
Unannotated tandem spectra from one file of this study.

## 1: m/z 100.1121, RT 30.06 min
+++ [over 20%] at m/z 83.0855; 100.1121; 55.0544.
